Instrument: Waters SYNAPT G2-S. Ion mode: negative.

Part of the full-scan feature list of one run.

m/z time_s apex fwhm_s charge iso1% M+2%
482.8135 25 1.2e3 13 - - -
189.9563 25 1.0e3 15 - - -
239.9030 27 4.1e3 23 1 16 6
420.8417 27 3.2e3 20 1 18 -
356.8311 27 1.6e3 13 - - -
207.9308 28 4.2e3 20 - - -
163.9412 28 1.1e3 18 - - -
168.9891 31 3.1e3 11 - - -
453.7870 31 2.9e3 4 - - -
498.7854 31 2.4e3 5 - - -
263.8657 31 2.2e3 5 - - -
262.8585 31 1.6e3 24 - - -
492.7710 31 9.5e2 4 - - -
307.8562 32 9.6e3 6 1 16 10
336.8594 32 5.7e3 5 - - -
320.8867 32 5.5e3 5 - - -
304.9102 32 3.4e3 5 1 13 -
191.9351 32 1.9e3 24 - - -
305.8627 32 1.6e3 5 - - -
437.8139 32 1.5e3 5 - - -
335.8613 32 1.3e3 4 - - -
523.7753 32 1.3e3 5 - - -
455.7875 32 1.1e3 4 - - -
180.8994 32 9.4e2 7 - - -
505.8010 32 9.4e2 5 - - -
315.8498 32 9.3e2 4 - - -
146.9379 33 1.3e4 8 1 5 -
521.7756 33 4.1e3 5 - - -
102.9481 33 3.9e3 7 - - -
338.8595 33 3.5e3 5 - - -
375.8437 33 3.0e3 5 - - -
388.8741 33 1.6e3 4 - - -
404.8466 33 1.2e3 4 - - -
190.9282 34 2.3e4 7 - - -
472.8351 34 6.0e3 4 - - -
676.7991 34 4.8e3 4 - - -
443.8322 34 4.8e3 6 1 16 27
540.8237 34 4.1e3 5 - - -
608.8111 34 3.9e3 5 - - -
158.9782 34 2.8e3 7 - - -
192.9289 34 2.7e3 7 - - -
456.8629 34 2.2e3 4 - - -
610.8129 34 2.1e3 4 - - -
474.8356 34 2.0e3 4 - - -
524.8504 34 1.9e3 4 - - -
542.8234 34 1.8e3 5 - - -
678.8000 34 1.7e3 5 - - -
198.9223 34 1.5e3 8 - - -
482.8265 34 1.5e3 6 - - -
189.9312 34 1.3e3 7 - - -
480.8271 34 1.3e3 7 - - -
488.8292 34 1.3e3 8 1 39 -
746.7914 34 1.3e3 6 - - -
508.8745 34 1.2e3 5 - - -
257.9190 34 1.2e3 6 - - -
548.8171 34 1.2e3 5 - - -
200.9195 34 1.2e3 5 - - -
556.8162 34 1.1e3 7 - - -
154.9323 34 1.1e3 8 - - -
297.8992 34 9.5e2 5 - - -
145.9415 34 9.4e2 7 - - -
394.8916 35 3.3e4 5 1 10 20
326.9037 35 1.8e4 6 1 9 -
258.9163 35 1.1e4 6 1 7 13
462.8796 35 9.7e3 5 1 10 22
734.8313 35 7.0e3 4 - - -
402.8855 35 4.9e3 6 - - -
371.9013 35 4.2e3 6 - - -
378.9190 35 3.8e3 8 - - -
365.8888 35 3.5e3 6 - - -
514.8949 35 3.3e3 5 - - -
242.9435 35 3.3e3 8 - - -
404.8820 35 3.0e3 5 - - -
406.8816 35 2.7e3 4 - - -
226.9660 35 2.6e3 5 - - -
398.8878 35 2.6e3 6 - - -
310.9309 35 2.5e3 6 - - -
744.7868 35 2.4e3 5 - - -
334.8978 35 2.3e3 7 - - -
446.9079 35 2.1e3 5 - - -
392.8964 35 2.0e3 6 - - -
393.8945 35 2.0e3 5 - - -
660.8284 35 1.9e3 4 - - -
362.9423 35 1.9e3 4 - - -
294.9541 35 1.7e3 5 - - -
647.7966 35 1.7e3 6 - - -
592.8385 35 1.6e3 4 - - -
188.9329 35 1.4e3 8 - - -
470.8734 35 1.4e3 5 - - -
330.9004 35 1.3e3 6 - - -
266.9098 35 1.3e3 5 - - -
728.8146 35 1.3e3 5 - - -
324.9082 35 1.3e3 5 - - -
336.8949 35 1.2e3 8 - - -
614.8265 35 1.0e3 4 - - -
325.9071 35 1.0e3 4 - - -
880.7613 35 1.0e3 4 - - -
248.9609 36 3.9e4 5 1 4 3
316.9484 36 3.4e4 5 1 5 -
520.9122 36 3.2e4 4 1 8 -
452.9245 36 3.1e4 5 1 7 -
588.9002 36 2.9e4 4 1 10 -
112.9849 36 2.7e4 7 1 3 -
384.9365 36 2.2e4 5 1 6 -
656.8878 36 1.6e4 4 - - -
180.9729 36 1.2e4 7 - - -
724.8761 36 1.1e4 4 1 12 -
598.8560 36 1.1e4 5 - - -
666.8443 36 1.0e4 5 - - -
530.8673 36 8.1e3 5 1 14 30
792.8645 36 7.7e3 4 - - -
439.8892 36 4.5e3 6 - - -
180.9232 36 4.3e3 8 - - -
802.8188 36 4.2e3 4 - - -
860.8526 36 4.2e3 4 - - -
507.8776 36 4.0e3 6 - - -
182.9211 36 3.6e3 8 - - -
582.8823 36 3.4e3 5 - - -
643.8536 36 3.0e3 5 - - -
668.8455 36 2.7e3 4 - - -
870.8089 36 2.7e3 4 - - -
575.8659 36 2.5e3 5 - - -
711.8433 36 2.5e3 5 - - -
600.8545 36 2.4e3 6 - - -
604.8742 36 2.3e3 5 - - -
650.8680 36 2.2e3 6 - - -
928.8391 36 2.2e3 4 - - -
736.8323 36 2.1e3 4 - - -
501.8639 36 2.1e3 5 - - -
672.8609 36 1.7e3 5 - - -
569.8531 36 1.5e3 4 - - -
360.9748 36 1.5e3 7 - - -
433.8752 36 1.5e3 6 - - -
230.9774 36 1.4e3 6 - - -
786.8463 36 1.3e3 4 - - -
297.9029 36 1.3e3 8 - - -
624.8045 36 1.2e3 5 - - -
606.8501 36 1.2e3 5 - - -
596.8610 36 1.0e3 4 - - -
715.7850 36 1.0e3 4 - - -
682.8152 36 9.5e2 4 - - -
536.8858 37 1.7e3 5 - - -
496.9497 37 1.2e3 5 - - -
691.1605 37 1.1e3 3 - - -
602.8524 37 1.1e3 5 - - -
632.9265 37 1.0e3 5 - - -
228.9791 38 2.4e3 8 - - -
407.1878 38 1.4e3 9 - - -
292.9868 38 1.2e3 6 - - -
393.1729 39 3.1e3 8 - - -
157.0114 39 2.2e3 9 - - -
83.0241 39 1.0e3 8 - - -
180.0662 39 1.0e3 11 - - -
379.1574 40 4.2e3 7 1 39 -
555.1824 40 2.2e3 8 - - -
186.0405 40 1.6e3 12 - - -
349.2375 40 1.4e3 6 - - -
374.0729 40 1.3e3 4 - - -
455.1026 40 1.2e3 8 - - -
473.1827 40 9.7e2 9 - - -
461.1595 40 9.3e2 5 - - -
311.1694 41 4.7e4 7 1 19 5
325.1851 41 4.6e4 7 1 20 5
419.2065 41 2.8e4 6 1 22 -
339.2007 41 1.8e4 7 1 22 -
387.1159 41 8.7e3 7 1 13 -
341.1097 41 6.4e3 7 1 16 -
487.1945 41 5.4e3 6 1 19 -
401.1958 41 4.1e3 5 - - -
281.2493 41 4.1e3 7 1 19 -
387.1569 41 3.4e3 6 1 26 -
319.2324 41 3.0e3 6 - - -
209.0794 41 2.9e3 7 - - -
291.2000 41 2.8e3 7 - - -
307.1956 41 2.2e3 5 - - -
405.1925 41 2.0e3 5 - - -
423.2017 41 1.8e3 6 - - -
265.1481 41 1.7e3 9 - - -
808.6116 41 1.7e3 6 - - -
407.2085 41 1.6e3 7 - - -
309.1751 41 1.6e3 7 - - -
305.2167 41 1.5e3 6 - - -
240.0883 41 1.5e3 7 - - -
265.1078 41 1.4e3 8 - - -
355.1903 41 1.4e3 6 - - -
417.2223 41 1.3e3 6 - - -
427.1793 41 1.3e3 15 - - -
239.0918 41 1.1e3 5 - - -
353.2309 41 1.0e3 12 - - -
373.2013 41 1.0e3 5 - - -
165.9786 41 1.0e3 5 - - -
425.2177 41 9.7e2 7 - - -
348.0938 41 9.6e2 6 - - -
247.0955 41 9.6e2 7 - - -
346.0776 41 9.5e2 5 - - -
333.2082 43 2.0e5 5 1 20 3
351.2189 43 1.1e5 5 1 21 4
242.0800 43 1.0e4 5 1 11 -
451.1440 43 9.9e3 6 1 24 19
187.0973 43 8.4e3 11 1 8 -
